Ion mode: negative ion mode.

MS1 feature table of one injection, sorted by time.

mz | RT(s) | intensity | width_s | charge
252.835 | 1076 | 3.6e1 | 5 | -
599.624 | 1076 | 3.1e1 | 2 | -
621.643 | 1076 | 2.4e1 | 6 | -
531.695 | 1076 | 3.5e1 | 5 | -
182.897 | 1076 | 3.4e1 | 8 | -
508.706 | 1076 | 3.1e1 | 5 | -
369.756 | 1076 | 1.9e1 | 3 | -
465.784 | 1076 | 1.8e1 | 5 | -
134.872 | 1077 | 4.2e1 | 7 | -
642.640 | 1077 | 3.2e1 | 5 | -
172.866 | 1077 | 3.2e1 | 6 | -
103.918 | 1077 | 2.1e1 | 5 | -
560.687 | 1077 | 5.2e1 | 7 | -
537.723 | 1077 | 4.2e1 | 4 | -
138.907 | 1077 | 2.9e1 | 10 | -
336.803 | 1077 | 2.8e1 | 2 | -
332.795 | 1077 | 2.7e1 | 5 | -
186.875 | 1077 | 2.7e1 | 6 | -
792.560 | 1077 | 1.9e1 | 2 | -
130.885 | 1077 | 1.9e1 | 10 | -
790.557 | 1078 | 2.7e1 | 6 | -
558.678 | 1078 | 2.5e1 | 6 | -
599.705 | 1078 | 2.0e1 | 7 | -
145.931 | 1078 | 5.2e1 | 14 | -
424.781 | 1078 | 4.9e1 | 5 | -
103.921 | 1078 | 3.3e1 | 11 | -
515.689 | 1078 | 3.0e1 | 5 | -
435.722 | 1078 | 2.9e1 | 6 | -
422.793 | 1078 | 2.7e1 | 5 | -
804.568 | 1078 | 2.7e1 | 5 | -
101.943 | 1078 | 2.5e1 | 4 | -
661.600 | 1078 | 2.4e1 | 3 | -
554.712 | 1078 | 2.1e1 | 15 | -
492.722 | 1079 | 3.0e1 | 4 | -
129.879 | 1079 | 2.6e1 | 6 | -
683.629 | 1079 | 2.6e1 | 4 | -
856.519 | 1079 | 1.9e1 | 4 | -
654.648 | 1079 | 4.8e1 | 4 | -
572.699 | 1079 | 2.6e1 | 4 | -
720.599 | 1079 | 2.3e1 | 5 | -
